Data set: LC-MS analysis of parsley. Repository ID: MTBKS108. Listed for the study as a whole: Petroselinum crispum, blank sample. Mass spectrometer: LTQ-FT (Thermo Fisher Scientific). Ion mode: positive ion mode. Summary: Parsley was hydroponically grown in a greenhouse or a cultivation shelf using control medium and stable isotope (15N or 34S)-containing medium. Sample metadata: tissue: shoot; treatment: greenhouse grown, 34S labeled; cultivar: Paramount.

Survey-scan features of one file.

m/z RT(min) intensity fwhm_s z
316.2844 64.36 1.8e5 14 1
666.3689 65.42 1.9e5 16 1
552.2534 70.27 1.9e5 17 1
247.0600 71.59 1.3e5 23 1
217.0494 71.77 3.8e5 12 1
217.0494 71.90 4.1e5 16 1
694.3996 71.94 4.4e5 18 1
677.3735 71.94 2.3e5 18 1
599.4090 72.62 2.0e5 22 1
790.3793 72.76 1.5e5 19 1
404.2062 72.80 3.6e5 24 1
387.1798 72.80 2.4e5 19 1
504.3162 73.14 5.7e5 18 1
469.2793 73.14 2.1e5 20 1
487.2899 73.18 1.2e5 20 1
253.0854 73.44 7.4e6 19 1
505.1639 73.47 1.4e6 19 1
254.0890 73.47 9.1e5 23 1
253.0826 73.57 1.7e5 19 -
724.4320 74.05 1.2e5 19 1
259.1803 74.30 1.9e5 21 1
680.4058 74.33 2.4e5 21 1
636.3796 74.61 3.5e5 20 1
476.2767 74.80 1.8e5 18 1
592.3533 74.94 4.7e5 20 1
548.3275 75.30 4.7e5 19 1
317.1018 75.44 2.3e5 22 1
573.1755 75.67 3.4e5 19 1
287.0873 75.67 1.4e5 21 1
590.2020 75.67 1.4e5 21 1
287.0908 75.70 9.3e6 19 1
504.3017 75.72 4.4e5 21 1
746.2808 75.79 1.7e5 19 1
660.3952 75.82 1.7e5 51 1
460.2751 76.15 4.6e5 20 1
220.1694 76.25 2.9e5 8 1
220.1693 76.39 9.6e5 10 1
439.3313 76.49 5.8e5 19 1
518.3236 76.52 2.9e5 21 1
220.1693 76.55 1.2e6 11 1
416.2490 76.61 1.5e5 23 1
221.1729 76.65 1.4e5 14 -
1102.8193 77.44 2.1e5 20 1
1102.5686 77.48 1.5e5 20 2
1103.3211 77.48 1.2e5 18 1
194.0937 78.11 1.4e5 29 1
209.1170 78.14 7.6e5 25 1
250.1436 78.14 4.2e5 29 1
194.0930 78.14 1.3e5 29 1
478.2920 78.20 9.9e5 21 1
209.1171 78.29 4.8e5 16 1
359.2211 78.70 8.6e5 21 1
341.2109 78.70 3.8e5 21 1
376.2479 78.70 2.1e5 21 1
672.4158 79.30 3.0e5 22 1
655.3897 79.30 1.8e5 22 1
478.2919 79.52 1.1e6 22 1
234.1850 80.31 4.7e5 13 1
520.3389 80.39 8.0e5 22 1
532.3474 80.97 4.3e5 21 1
583.4142 80.97 2.3e5 17 1
497.3107 80.97 1.5e5 21 1
520.3387 81.88 2.6e6 25 1
433.2580 82.95 1.1e6 24 1
450.2848 82.95 5.6e5 25 1
373.2368 83.15 3.4e6 20 1
355.2264 83.15 1.7e6 21 1
390.2636 83.15 8.3e5 21 1
745.4688 83.15 2.1e5 16 1
395.2194 83.15 2.1e5 23 1
371.2217 83.21 3.9e5 26 1
767.4505 83.21 1.8e5 23 1
826.5237 83.30 2.4e5 16 1
454.2922 83.41 1.7e6 20 1
907.5798 83.41 1.2e5 18 1
450.2848 83.86 1.6e5 26 1
343.2263 84.61 7.5e5 20 1
714.4420 84.61 2.6e5 19 1
534.3634 86.12 1.1e5 21 1
248.2008 86.22 2.4e5 25 1
301.1067 86.42 6.8e5 22 1
496.3389 86.87 2.5e6 27 1
991.6734 86.90 1.3e5 24 1
271.0961 87.38 2.0e6 26 1
272.0997 87.38 2.6e5 26 1
277.1433 89.27 1.3e5 22 1
522.3554 89.68 1.3e5 42 1
352.2480 90.80 2.3e5 22 1
726.4416 91.06 3.3e5 20 1
889.5356 91.80 1.2e5 53 1
888.5312 91.91 2.6e5 55 -
684.4319 92.40 1.4e5 18 1
618.4276 93.95 2.7e5 20 1
645.4004 95.13 2.8e5 37 1
698.4465 95.17 2.2e6 42 1
663.4106 95.17 4.0e5 37 1
719.3780 95.17 1.5e5 46 1
703.4038 95.20 1.6e5 48 1
501.3580 95.24 1.5e5 31 1
618.4284 95.82 1.5e5 21 1
371.2212 95.86 1.0e6 24 1
710.4472 95.86 4.0e5 22 1
393.2037 95.89 2.2e5 28 1
353.2112 95.89 1.3e5 24 1
754.4742 97.15 1.2e5 38 1
738.4306 97.90 3.5e5 20 1
694.4038 98.24 5.5e5 20 1
650.3777 98.61 5.7e5 22 1
606.3515 98.94 8.0e5 19 1
599.4104 99.26 1.5e5 58 -
562.3252 99.30 1.6e6 21 1
938.5644 99.33 1.7e5 23 1
701.4679 99.33 1.5e5 35 1
700.4636 99.43 4.0e5 37 -
518.2990 99.63 1.8e6 21 1
523.2557 99.63 1.9e5 21 1
539.2298 99.63 1.4e5 17 1
501.2737 99.63 1.3e5 21 1
474.2728 99.94 1.0e6 21 1
457.2472 99.94 1.2e5 21 1
794.5051 100.12 6.4e5 15 1
430.2469 100.15 7.5e5 14 1
618.4287 100.43 1.8e5 13 1
747.4097 100.57 1.4e5 23 1
726.4777 100.61 2.4e6 23 1
691.4431 100.61 1.1e5 21 1
794.5063 100.68 3.3e5 10 1
615.4052 100.68 3.1e5 36 1
928.5528 100.75 4.2e5 12 1
738.4800 100.89 4.0e5 17 1
884.5245 100.95 1.3e6 12 1
618.4281 101.06 6.4e5 14 1
840.4981 101.15 2.9e6 12 1
861.4303 101.15 2.5e5 12 1
452.2439 101.19 1.8e5 12 1
796.4718 101.38 5.9e6 12 1
817.4032 101.38 4.5e5 12 1
779.4486 101.38 1.2e5 12 1
801.4300 101.38 1.2e5 12 1
618.4291 101.48 3.4e5 21 1
794.5069 101.48 3.0e5 9 1
780.5277 101.57 5.7e5 11 1
752.4461 101.60 1.0e7 13 1
755.4478 101.60 2.7e5 9 1
745.4913 101.60 1.2e5 13 1
773.3771 101.62 9.7e5 11 1
757.4038 101.62 3.4e5 11 1
752.4208 101.62 2.7e5 13 1
735.4221 101.62 2.0e5 11 1
666.6055 101.69 1.5e5 15 1
643.5894 101.72 1.5e5 19 1
702.2161 101.74 1.3e5 21 1
708.4199 101.82 1.4e7 12 1
729.3504 101.82 1.5e6 12 1
713.3773 101.82 6.9e5 12 1
691.3961 101.82 3.2e5 12 1
722.4380 101.82 1.7e5 12 1
601.3456 101.82 1.6e5 12 1
664.3937 102.07 2.0e7 14 1
685.3241 102.07 2.2e6 10 1
669.3510 102.07 1.1e6 10 1
678.4119 102.07 3.5e5 10 1
557.3189 102.07 3.1e5 10 1
692.4278 102.07 2.3e5 10 1
647.3696 102.07 2.1e5 12 1
778.5132 102.25 3.3e5 11 1
513.2925 102.30 5.4e5 12 1
704.4284 102.30 2.7e5 12 1
690.4135 102.30 2.3e5 8 1
603.3437 102.30 1.5e5 12 1
620.3674 102.33 2.6e7 12 1
641.2979 102.33 2.6e6 12 1
625.3241 102.33 1.8e6 12 1
634.3854 102.33 7.0e5 12 1
623.3698 102.33 6.3e5 12 1
648.4015 102.33 4.7e5 12 1
578.3385 102.49 1.1e6 7 -
576.3410 102.57 2.4e7 13 1
581.2973 102.57 3.1e6 12 1
597.2713 102.57 2.7e6 13 1
590.3582 102.57 1.4e6 12 1
604.3743 102.57 1.0e6 12 1
469.2657 102.57 6.8e5 10 1
660.4014 102.57 6.3e5 10 1
646.3856 102.57 5.8e5 10 1
579.3435 102.57 4.9e5 10 -
576.3275 102.60 6.2e5 13 1
728.4969 102.69 2.0e5 13 1
607.2571 102.69 1.2e5 10 1
664.3962 102.74 1.6e5 11 1
561.3509 102.82 2.7e5 17 -
588.3796 102.82 1.5e5 13 1
532.3149 102.85 1.7e7 13 1
616.3737 102.85 1.2e6 13 1
602.3582 102.85 8.2e5 12 1
425.2392 102.85 4.2e5 12 1
533.3097 102.85 2.5e5 13 -
547.3305 102.85 1.2e5 13 -
537.2706 102.87 3.5e6 15 1
553.2449 102.87 2.3e6 13 1
